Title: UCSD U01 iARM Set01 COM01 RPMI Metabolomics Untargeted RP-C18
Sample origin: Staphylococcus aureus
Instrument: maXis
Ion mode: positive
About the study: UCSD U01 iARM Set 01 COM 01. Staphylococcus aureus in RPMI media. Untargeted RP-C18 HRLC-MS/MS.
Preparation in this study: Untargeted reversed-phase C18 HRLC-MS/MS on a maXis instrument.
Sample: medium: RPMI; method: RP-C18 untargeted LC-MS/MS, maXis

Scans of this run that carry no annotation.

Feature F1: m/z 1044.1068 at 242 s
245.1218/100.00
827.4468/41.53
583.3367/36.50
828.4496/18.98
246.1248/11.81
584.3399/11.79
455.2758/11.29
1032.6294/10.25
342.1911/8.88
355.1709/7.45
638.3659/6.95
373.1812/6.77
865.4963/6.11
1033.6332/5.80
472.3030/5.78
829.4531/5.54
555.3435/4.54
356.1581/4.17
926.5169/3.78
486.2788/3.68
308.2065/3.56
682.4061/3.48
933.5597/3.46
200.1471/3.33
148.0686/3.15

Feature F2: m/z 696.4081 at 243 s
245.1227/100.00
200.1474/52.59
583.3369/38.16
342.1907/27.49
638.3636/22.22
455.2770/17.53
229.1630/14.22
584.3422/13.79
246.1261/13.59
217.1419/11.80
120.0886/11.36
86.1041/11.00
427.2816/10.97
228.1429/10.17
155.1265/9.69
70.0732/9.58
472.3026/9.36
215.1480/9.12
409.2550/8.84
620.3568/8.81
537.3164/8.04
169.1415/7.12
195.1205/6.75
308.2069/6.74
296.2078/6.73
201.1486/6.60
358.2231/6.57
197.1354/6.54

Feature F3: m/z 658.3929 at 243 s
245.1226/100.00
583.3362/44.36
455.2762/31.52
342.1900/29.74
344.1909/26.51
229.1632/24.69
70.0732/20.67
197.1378/18.37
227.1126/18.32
217.1408/17.14
584.3399/14.70
120.0881/14.20
427.2794/13.99
296.2044/13.98
472.3028/13.82
246.1269/13.50
183.1574/12.43
211.1533/11.11
358.2227/10.86
169.1416/10.85
199.1165/10.57
486.2841/10.55
195.1225/9.44
456.2801/9.23
86.1036/9.18
308.2064/8.31
638.3655/7.80
229.1278/7.70

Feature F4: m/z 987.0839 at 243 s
245.1217/100.00
583.3368/36.72
827.4458/25.20
828.4489/12.19
246.1248/11.76
584.3401/11.38
455.2761/11.20
342.1905/10.08
355.1704/8.46
229.1626/8.04
751.4507/6.90
373.1826/6.60
472.3033/5.98
638.3640/4.24
356.1557/4.24
549.2778/4.08
555.3415/4.07
344.1908/3.75
829.4526/3.75
486.2783/3.71
148.0686/3.64
439.3028/3.64
456.2790/3.51
752.4520/3.29
427.2817/3.25
211.1525/3.06
759.4213/3.01
682.4100/3.00

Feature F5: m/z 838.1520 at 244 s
245.1219/100.00
583.3370/36.69
653.3754/17.22
827.4460/15.56
453.2565/15.00
340.1708/13.49
246.1248/13.20
455.2760/12.94
584.3386/12.33
342.1904/11.74
638.3641/11.51
226.1271/8.47
828.4520/7.42
296.2062/6.84
229.1633/6.76
427.2812/6.49
70.0736/6.34
344.1917/6.31
654.3773/6.31
472.3018/6.25
169.1419/5.31
555.3437/5.23
197.1374/5.09
486.2797/4.75
682.4102/4.70
230.1214/4.67
636.3511/4.58
355.1720/4.46

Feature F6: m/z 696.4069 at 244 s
245.1218/100.00
200.1474/39.92
583.3364/34.62
229.1633/25.32
342.1904/25.29
455.2754/21.00
638.3626/17.77
70.0733/15.49
246.1268/15.23
584.3394/12.33
427.2802/11.09
409.2543/10.97
120.0879/10.53
217.1408/10.06
86.1045/9.97
228.1442/9.70
183.1568/9.35
344.1907/9.24
472.3072/9.06
308.2065/8.98
195.1198/8.45
227.1106/8.34
537.3138/7.60
215.1484/7.49
358.2249/7.01
620.3497/6.99
197.1366/6.96
639.3694/6.92

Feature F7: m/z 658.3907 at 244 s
245.1225/100.00
583.3378/31.74
342.1904/28.56
229.1626/21.79
455.2756/21.22
344.1908/20.87
70.0734/16.26
217.1419/15.48
169.1418/15.22
584.3359/14.81
211.1507/14.62
120.0881/14.43
227.1109/12.38
472.3069/12.32
427.2809/11.91
296.2078/11.71
246.1290/11.69
183.1548/9.66
195.1194/9.51
230.1230/8.99
197.1365/8.67
638.3657/7.94
308.2079/7.68
267.1416/7.60
148.0687/7.36
555.3459/7.35
101.0777/7.18
233.1369/7.17

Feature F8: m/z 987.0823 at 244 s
245.1219/100.00
583.3360/33.47
827.4486/23.56
246.1255/13.32
828.4467/11.36
455.2755/11.05
584.3414/11.04
342.1897/10.82
355.1707/8.02
229.1632/6.93
344.1909/6.70
751.4521/6.45
472.3054/5.37
373.1817/4.91
555.3394/3.95
638.3655/3.92
356.1585/3.83
829.4518/3.76
244.1383/3.57
486.2803/3.53
70.0739/3.42

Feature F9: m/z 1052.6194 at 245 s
245.1218/100.00
827.4460/48.44
583.3372/41.65
828.4493/21.00
584.3403/12.29
246.1261/12.27
455.2749/12.10
373.1821/8.44
342.1905/8.32
1032.6263/8.16
829.4537/7.13
355.1713/6.77
941.0330/6.45
941.5328/6.40
638.3643/5.69
472.3024/5.29
229.1633/4.60
555.3422/4.52
865.4910/4.52
926.5212/4.39
344.1912/4.23
1033.6345/4.22
807.4965/4.12
356.1553/4.08
486.2779/3.70
230.1214/3.67
200.1471/3.49
682.4039/3.46

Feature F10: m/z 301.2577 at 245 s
84.0892/100.00
130.0941/96.58
129.1099/47.09
147.1216/26.56
301.2573/13.95
85.1108/10.47
200.1723/8.98
95.0962/7.27
81.0755/4.54
85.0920/4.17

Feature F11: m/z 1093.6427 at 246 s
344.1913/100.00
926.5164/45.90
583.3366/28.56
927.5193/22.58
227.1109/18.02
345.1942/17.22
584.3395/9.25
472.2512/9.14
1032.6309/8.86
455.2752/7.36
638.3641/6.95
865.4942/6.89
928.5206/6.59
199.1163/6.43
342.1908/6.43
229.1264/5.70
454.2395/5.62
1033.6313/5.25
247.1378/4.56
472.3039/3.84
1025.5847/3.76
326.1810/3.38
308.2057/3.36
555.3405/3.17
585.3398/3.12
682.4073/3.10

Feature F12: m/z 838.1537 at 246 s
245.1219/100.00
821.4385/37.55
583.3370/36.69
229.1623/31.18
344.1919/26.56
455.2758/17.86
227.1100/17.30
827.4455/16.93
822.4384/16.52
584.3405/15.86
342.1907/14.99
244.1373/13.92
453.2576/12.84
340.1737/11.58
70.0736/11.52
638.3641/11.50
197.1364/11.00
653.3768/10.96
226.1273/10.90
230.1227/10.65
246.1248/10.38
472.3033/8.76
169.1420/8.50
199.1175/8.28
183.1577/8.04
345.1920/7.73
555.3368/7.59
486.2804/7.51

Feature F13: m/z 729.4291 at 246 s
200.1474/100.00
344.1910/99.85
583.3366/83.40
227.1111/44.82
342.1906/36.55
638.3637/33.76
199.1161/33.28
455.2762/32.23
584.3400/26.83
228.1422/26.00
229.1254/25.22
245.1301/24.95
427.2794/21.67
472.3044/20.68
70.0738/20.06
229.1630/19.38
120.0882/19.19
217.1411/17.25
345.1942/16.54
620.3553/16.08
155.1265/15.48
308.2057/15.26
86.1043/15.20
169.1415/14.88
183.1210/14.84
197.1367/14.16
537.3137/13.73
555.3391/12.62

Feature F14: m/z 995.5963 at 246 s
245.1221/100.00
583.3358/30.83
827.4457/23.66
584.3392/13.56
246.1264/12.94
828.4503/11.92
455.2768/11.81
992.5730/11.58
344.1911/9.74
751.4477/9.40
229.1640/7.32
342.1913/6.95
472.2997/6.81
991.5645/6.73
211.1528/6.59
230.1229/6.59
926.5167/6.55
373.1801/6.52
244.1398/6.14
355.1703/5.51
227.1105/5.47
638.3657/4.41
326.2166/4.31
993.5635/4.05
752.4523/4.04
829.4553/3.95
70.0742/3.81
585.3469/3.66

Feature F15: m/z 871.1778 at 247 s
344.1916/100.00
583.3368/47.44
653.3760/30.52
227.1115/27.22
453.2579/22.42
340.1707/20.01
345.1945/17.91
584.3394/17.32
455.2749/16.24
638.3633/16.05
199.1163/15.41
342.1905/15.11
226.1275/11.37
229.1264/10.69
654.3795/10.29
296.2062/8.91
454.2540/7.96
472.3031/7.62
635.3634/7.43
197.1373/7.28
245.1264/7.03
247.1371/6.88
425.2599/6.75
555.3436/6.51
537.3149/6.34
427.2798/6.31
636.3556/6.27
540.2903/5.85

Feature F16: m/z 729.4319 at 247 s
344.1920/100.00
200.1479/85.89
583.3365/64.84
227.1116/45.07
455.2763/35.86
638.3666/34.72
199.1162/32.50
342.1912/32.50
228.1428/26.88
584.3420/21.78
245.1358/21.11
70.0734/20.40
229.1612/18.47
472.3051/17.15
229.1273/16.80
86.1035/15.06
427.2810/15.06
120.0882/14.22
217.1428/14.07
486.2817/13.82
537.3183/12.83
345.1950/12.82
620.3535/12.38
197.1364/12.27
247.1376/12.17
639.3706/11.88
195.1209/11.74
409.2560/11.71

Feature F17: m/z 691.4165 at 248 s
344.1914/100.00
583.3380/94.63
342.1902/67.77
227.1116/60.40
229.1638/58.89
245.1342/53.71
455.2780/49.78
199.1166/42.33
584.3376/35.60
70.0730/32.67
229.1285/32.15
341.1927/32.13
217.1409/31.47
183.1567/31.25
120.0879/31.13
285.2059/29.37
211.1521/29.22
244.1371/28.15
427.2797/26.68
638.3624/26.00
308.2073/24.71
197.1366/22.45
138.1365/22.02
195.1212/19.96
472.3016/19.96
326.1846/19.81
456.2777/18.93
343.1949/18.85

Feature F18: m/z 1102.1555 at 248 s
344.1916/100.00
926.5173/45.92
583.3368/28.12
927.5217/20.69
227.1110/18.18
345.1945/17.11
472.2524/9.54
584.3398/9.27
1032.6304/8.52
455.2762/7.44
928.5239/6.90
638.3655/6.53
229.1268/6.34
199.1163/6.20
865.4971/6.01
991.0668/5.29
454.2410/5.25
342.1914/5.09
245.1231/4.90
990.5660/4.68
1033.6293/4.19
585.3381/4.15
247.1367/4.13
1025.5864/4.00
472.3030/3.93
308.2064/3.50
228.1425/3.27
555.3436/3.05

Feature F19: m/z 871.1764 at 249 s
344.1919/100.00
583.3369/47.24
227.1111/30.69
653.3748/27.25
453.2572/19.91
340.1711/19.26
455.2774/19.06
345.1939/18.30
584.3392/17.41
199.1157/16.46
638.3638/15.91
342.1908/14.55
654.3792/12.12
226.1270/12.05
229.1262/10.16
70.0736/9.32
296.2064/9.30
635.3661/9.03
454.2476/7.87
537.3154/7.59
636.3541/7.08
555.3401/7.05
472.3019/7.04
229.1631/7.01
197.1370/6.95
247.1374/6.51
427.2790/6.47
425.2606/6.07

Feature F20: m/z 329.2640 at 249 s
158.1004/100.00
329.2657/75.98
175.1266/64.21
116.0778/51.42
270.2159/42.29
312.2392/25.42
70.0736/16.64
112.0939/15.83
155.1510/15.08
130.1056/14.20
226.2224/9.45
269.2316/8.65
115.0932/8.58
159.1036/8.50
95.0929/8.34
114.1102/7.30
154.1674/6.86
172.1776/6.70
141.0724/5.30
110.0796/5.18
85.1071/4.91
81.0813/3.91
86.1053/3.75
176.1324/3.59
313.2435/3.59
311.2532/3.19
146.0651/3.07
301.1358/3.07

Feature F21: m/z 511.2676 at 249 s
227.1262/100.00
255.1213/97.22
283.1160/20.10
256.1237/18.63
228.1300/16.69
130.0726/13.17
229.1628/11.01
284.1205/4.15
70.0737/3.50

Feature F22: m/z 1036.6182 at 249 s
344.1917/100.00
583.3368/28.81
926.5168/27.66
227.1112/19.46
345.1946/16.49
927.5208/14.71
584.3404/10.11
455.2760/7.89
751.4498/7.87
342.1903/7.67
472.2527/7.20
199.1158/6.76
229.1274/6.58
454.2405/5.20
247.1386/4.54
928.5219/4.39
229.1631/3.64
472.3032/3.56
326.1810/3.48
346.1979/3.43
585.3375/3.41
555.3398/3.29
638.3651/3.29
245.1231/3.09

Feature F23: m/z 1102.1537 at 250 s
344.1914/100.00
926.5161/41.53
583.3372/30.54
927.5188/20.08
227.1111/17.97
345.1939/15.66
472.2515/9.02
1032.6298/8.88
584.3392/8.28
455.2754/8.16
245.1221/7.59
928.5200/7.10
638.3642/6.70
342.1895/6.23
199.1160/5.75
247.1361/5.15
990.5657/5.01
454.2407/4.86
865.4914/4.84
991.0654/4.84
229.1269/4.77
1033.6344/4.38
472.3022/3.69
1025.5869/3.56
555.3414/3.47
585.3380/3.46
326.1815/3.27
229.1637/3.22

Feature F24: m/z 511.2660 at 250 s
227.1257/100.00
255.1212/93.75
228.1284/17.59
256.1250/17.58
283.1167/16.31
130.0728/16.09
229.1633/10.86
70.0735/4.02
284.1197/3.61

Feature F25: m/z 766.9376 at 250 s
409.2182/100.00
344.1912/91.65
508.2883/81.93
583.3364/78.71
381.2234/54.10
310.1489/38.99
169.1415/37.55
227.1107/33.18
584.3386/29.98
455.2756/27.05
509.2905/26.83
480.2916/25.78
607.3583/25.76
410.2209/23.88
342.1906/21.33
345.1941/16.77
199.1158/15.84
229.1260/14.59
197.1362/14.00
296.2051/12.79
555.3419/12.49
292.1379/11.71
472.3003/10.85
382.2263/10.68
682.4064/9.88
245.1343/9.81
427.2802/9.67
608.3607/9.53

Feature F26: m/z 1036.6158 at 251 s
344.1909/100.00
583.3372/34.57
926.5178/30.15
227.1111/20.29
345.1946/17.11
927.5177/15.89
584.3389/10.33
455.2735/9.63
751.4506/7.84
472.2516/7.35
229.1264/6.28
199.1156/6.26
342.1904/6.02
454.2400/5.45
247.1370/5.44
229.1636/5.04
472.3026/4.28
638.3636/4.13
928.5242/4.11
326.1800/3.78
585.3387/3.65
752.4526/3.30
245.1251/3.27
555.3423/3.16
1032.6277/3.03

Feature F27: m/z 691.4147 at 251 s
229.1625/100.00
583.3347/70.31
344.1913/65.72
342.1890/56.49
211.1516/55.96
455.2787/47.22
245.1266/45.12
227.1111/43.80
244.1382/37.74
363.2102/36.23
70.0733/36.11
250.1257/35.86
183.1573/33.23
217.1421/31.37
222.1315/29.52
584.3420/27.83
116.0788/24.35
229.1290/22.44
120.0884/22.38
195.1201/22.19
358.2187/21.96
199.1171/20.52
472.3041/20.09
169.1405/17.93
688.4141/17.40
308.2071/17.33
456.2790/17.21
326.1794/15.42

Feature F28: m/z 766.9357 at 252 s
409.2184/100.00
344.1913/81.93
508.2890/68.60
583.3355/66.46
381.2223/49.88
169.1414/37.79
310.1493/37.79
227.1116/32.89
455.2768/29.32
584.3392/27.98
342.1904/25.56
509.2916/23.25
410.2219/22.53
480.2912/20.06
199.1152/19.75
245.1305/15.93
607.3572/15.61
229.1258/14.64
427.2804/14.18
197.1365/14.03
292.1388/13.85
382.2259/13.59
296.2054/12.96
345.1944/12.56
472.3014/12.49
555.3403/11.92
486.2827/9.53
70.0725/9.27

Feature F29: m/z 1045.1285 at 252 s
344.1912/100.00
583.3361/43.92
245.1220/42.29
926.5143/29.64
227.1108/17.16
345.1950/17.16
827.4478/15.20
927.5164/14.64
584.3392/14.33
229.1634/10.72
455.2756/10.19
472.2498/9.48
342.1900/9.39
229.1261/6.32
828.4453/6.20
751.4478/5.90
1032.6265/5.83
472.3020/5.78
928.5193/5.73
638.3611/5.40
555.3392/5.27
247.1367/5.05
454.2395/5.03
244.1369/4.94
246.1242/4.82
230.1228/4.75
199.1167/4.62
326.1812/4.33

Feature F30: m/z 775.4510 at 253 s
344.1909/100.00
409.2184/82.91
508.2890/78.61
583.3378/67.14
245.1232/56.54
229.1634/51.90
324.1059/49.76
227.1103/43.12
381.2236/41.48
296.1118/41.06
584.3375/30.98
345.1946/25.10
455.2754/24.79
169.1409/23.03
607.3591/21.17
310.1499/20.21
197.1371/20.04
480.2917/19.70
509.2886/19.26
540.1840/18.88
342.1878/18.82
229.1249/18.20
410.2223/18.04
296.2071/17.53
199.1164/17.46
230.1213/16.58
453.1471/15.93
70.0728/15.89

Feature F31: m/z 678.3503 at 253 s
325.1504/100.00
229.1625/60.79
353.1454/55.91
211.1523/55.62
183.1572/54.54
326.2191/25.81
258.0695/21.19
244.1381/18.27
245.1212/16.76
326.1473/16.04
116.0767/15.11
450.1997/14.67
354.1452/14.53
227.1134/12.10
120.0875/12.05
583.3356/9.04
344.1928/8.45
212.1532/8.21
155.0900/7.92
86.1015/7.43
327.2225/6.99
217.1375/6.85
184.1605/6.46
455.2729/6.22
215.1481/6.02
360.2042/5.93
563.2797/5.73
230.1242/5.49

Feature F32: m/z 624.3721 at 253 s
622.0410/100.00
540.0160/10.38
229.1627/6.56
478.0000/4.62
558.0288/3.54

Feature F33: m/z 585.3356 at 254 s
231.1317/100.00
183.1563/67.77
259.1279/63.67
211.1511/55.27
229.1621/36.23
230.1208/26.56
331.2091/21.52
116.0789/20.34
232.1357/19.45
70.0730/17.64
356.1797/16.60
326.2184/13.76
260.1306/13.39
155.0882/11.64
212.1548/11.00
303.2099/10.96
252.1442/9.92
360.2025/8.70
217.1401/8.66
245.1391/8.57
304.2191/8.48
140.1490/8.30
184.1604/7.94
164.0518/7.53
215.1468/7.31
146.0413/7.17
204.1469/6.95
110.0791/6.54

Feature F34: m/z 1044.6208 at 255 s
344.1911/100.00
245.1217/54.05
583.3354/40.01
926.5158/33.18
827.4495/19.18
229.1637/16.93
927.5162/16.28
345.1923/15.54
455.2751/14.45
227.1094/14.17
584.3378/13.83
342.1915/13.53
326.2150/9.35
828.4529/8.97
472.2487/8.95
472.3042/7.85
1032.6388/7.41
244.1381/7.30
230.1206/6.74
638.3601/6.59
1033.6350/6.37
751.4487/6.23
199.1136/6.16
211.1509/6.05
247.1367/6.05
454.2444/5.91
229.1262/5.79
246.1244/5.79

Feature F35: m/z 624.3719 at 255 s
622.0410/100.00
540.0171/11.58
477.9994/4.06
558.0267/3.70
229.1620/3.40

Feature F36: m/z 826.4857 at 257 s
344.1914/100.00
239.1835/55.47
588.3147/38.57
227.1107/23.45
483.3069/22.51
211.1878/18.90
345.1938/18.54
336.2371/17.94
826.4839/16.19
229.1623/13.75
589.3190/13.39
217.1411/11.33
245.1331/11.26
199.1155/10.18
484.3059/7.93
140.1517/7.73
455.3110/7.65
240.1876/6.19
491.2592/6.19
70.0738/5.93
229.1281/5.83
244.1360/5.78
583.3361/5.77
346.1981/5.07
247.1373/5.05
326.1837/4.92
326.2138/4.63
230.1206/4.60

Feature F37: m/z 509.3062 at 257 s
281.1581/100.00
70.0743/35.06
227.1254/34.23
229.1631/27.54
116.0779/26.56
282.1606/21.67
110.0788/20.50
255.1221/20.15
156.1108/18.57
183.1562/16.70
86.1047/14.98
245.1313/9.25
130.0732/8.97
342.1884/8.76
253.1638/7.18
71.0760/6.42
267.0995/6.14
120.0835/6.07
211.1534/6.00
102.0623/5.25

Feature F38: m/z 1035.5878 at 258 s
245.1209/100.00
583.3358/48.75
344.1915/40.28
827.4464/37.55
584.3401/20.25
638.3626/20.15
1032.6293/16.59
828.4465/16.31
926.5146/14.32
229.1626/13.00
455.2749/12.92
342.1899/12.85
1033.6317/12.38
246.1236/11.33
537.3134/11.27
927.5157/9.84
409.2537/8.36
848.4620/7.93
933.5600/7.84
308.2071/7.58
472.3029/7.20
345.1921/7.06
230.1207/6.40
620.3511/5.73
519.3042/5.54
244.1347/5.50
373.1829/5.45
227.1111/5.44

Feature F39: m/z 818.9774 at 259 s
344.1904/100.00
227.1097/40.67
583.3356/30.22
229.1629/30.00
710.4369/25.10
199.1150/22.68
345.1915/17.88
310.2212/16.36
229.1244/16.33
245.1230/15.22
70.0735/13.99
211.1526/13.84
611.3647/13.10
711.4377/13.07
455.2749/12.63
472.3023/10.48
155.0882/10.24
584.3389/9.70
183.1572/9.58
409.2903/9.27
360.1971/9.25
247.1372/8.78
342.1901/8.76
120.0879/7.75
215.1456/7.57
682.4355/7.38
169.1405/7.35
244.1366/7.19

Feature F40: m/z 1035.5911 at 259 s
245.1217/100.00
583.3337/46.73
344.1913/39.94
827.4461/30.64
638.3627/24.19
1032.6199/17.61
828.4484/15.61
584.3403/15.59
455.2753/14.59
926.5211/13.96
229.1623/12.83
409.2532/12.28
246.1239/12.06
342.1902/10.90
639.3680/10.30
472.3038/9.22
1033.6259/8.48
227.1128/7.87
355.1699/7.79
537.3102/7.70
244.1364/7.47
308.2080/7.45
848.4619/7.34
373.1827/7.26
211.1514/6.54
927.5262/6.46
230.1224/6.42
849.4766/6.30

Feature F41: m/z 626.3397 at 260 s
623.0425/100.00
273.1419/26.98
624.0468/25.54
229.1625/24.33
301.1378/17.10
183.1563/15.22
211.1517/13.68
541.0170/7.95
326.2164/5.82
398.1887/5.42
274.1457/5.28
559.0303/4.61
622.0406/4.27
283.1378/4.15
116.0784/4.14
206.0623/3.56
70.0737/3.37
477.0050/3.12
479.0018/3.12
351.2117/3.07
230.1652/3.04

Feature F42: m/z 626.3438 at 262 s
623.0432/100.00
229.1621/32.79
624.0468/26.95
273.1425/12.94
301.1371/10.10
541.0199/8.80
183.1552/8.11
282.1530/8.06
211.1512/6.71
230.1651/5.25
622.0374/4.97
70.0734/4.45
559.0279/4.39
479.0023/3.84
274.1443/3.54
283.1472/3.17
542.0212/3.11

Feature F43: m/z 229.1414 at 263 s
214.1174/100.00
229.1407/40.97
213.1073/22.83
159.1001/18.14
130.0733/10.44
137.0769/8.51
91.0625/7.63
185.1180/7.22
136.0713/6.87
171.1010/5.87
132.0847/5.52

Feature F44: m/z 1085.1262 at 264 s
344.1909/100.00
926.5145/40.62
583.3351/37.57
638.3593/22.99
1032.6285/22.13
1083.5723/20.01
227.1090/19.43
927.5129/19.31
345.1929/16.87
584.3374/14.18
472.2490/10.96
455.2745/10.80
848.4669/10.10
1033.6223/9.38
409.2540/8.50
245.1234/7.86
230.1212/7.84
229.1261/7.44
229.1631/7.07
308.2036/6.23
639.3640/6.14
199.1147/6.13
537.3120/5.95
391.2417/5.80
519.3024/5.67
342.1873/5.48
933.5524/5.29
620.3533/5.17

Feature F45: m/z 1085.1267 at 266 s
344.1903/100.00
1083.5718/40.67
583.3351/38.01
926.5111/28.22
927.5174/20.32
638.3643/18.84
584.3365/18.20
229.1618/15.47
1032.6294/14.58
227.1104/13.73
345.1918/12.94
245.1219/12.62
455.2749/11.29
365.2281/10.23
1033.6245/9.09
230.1216/8.98
848.4675/7.73
380.1907/7.67
409.2555/7.54
639.3629/7.47
199.1150/6.76
823.4380/6.68
342.1921/6.31
928.5162/6.31
609.3467/6.20
391.2412/6.14
283.1377/6.12
576.3107/6.01

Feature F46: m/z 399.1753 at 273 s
266.1362/100.00
185.0789/25.93
213.0732/18.81
267.1386/15.94
167.0660/8.34
248.1256/7.00
186.0812/4.74
249.1292/4.21
195.0644/4.05
294.1308/3.79
86.1038/3.40
214.0731/3.02

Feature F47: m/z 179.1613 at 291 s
122.0911/100.00
123.0985/66.46
179.1599/55.13
121.0829/32.37
135.0973/21.46
136.1061/10.63
108.0729/9.52
80.0555/8.12
124.1011/7.09
137.1119/6.81
91.0639/5.35
119.0526/5.35

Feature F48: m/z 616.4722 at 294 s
540.0156/100.00
117.0977/59.42
558.0230/37.70
477.9970/34.03
175.1414/30.57
476.0045/27.83
393.9763/26.56
233.1836/25.39
455.9913/23.94
415.9849/22.24
413.9854/14.09
289.9501/12.73
120.0886/11.38
331.9593/9.00
351.9695/8.83
316.1965/8.49
291.9446/8.06
229.1577/7.81
291.2240/7.56
290.9351/6.45

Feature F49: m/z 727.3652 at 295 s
374.1693/100.00
402.1625/48.36
183.1561/44.80
211.1511/43.48
375.1739/28.49
326.2169/22.17
403.1691/11.25
116.0767/9.84
499.2191/9.60
307.0873/6.93
70.0731/6.47
327.2174/6.04
212.1548/5.89
229.1598/5.83
184.1601/5.03
376.1780/4.20
279.0966/3.50
244.1733/3.25

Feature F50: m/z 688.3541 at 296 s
335.1576/100.00
363.1537/71.24
211.1500/54.25
183.1563/54.15
268.0782/24.62
326.2147/23.35
336.1584/17.79
229.1597/15.33
364.1575/14.70
116.0781/13.07
460.2074/12.50
212.1553/8.30
184.1594/7.16
461.2033/4.49
230.1229/3.63
250.0699/3.59
327.2160/3.21

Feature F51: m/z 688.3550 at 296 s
335.1570/100.00
183.1561/63.87
363.1523/53.91
211.1502/47.36
268.0788/40.55
336.1605/21.73
326.2155/18.53
229.1630/17.15
364.1568/13.55
460.2076/13.16
116.0772/11.65
70.0727/7.92
184.1608/5.58
327.2197/5.58
461.2081/5.40
269.0812/4.82
573.2867/4.79
337.1623/4.16
212.1595/3.92
243.1422/3.78
230.1229/3.31
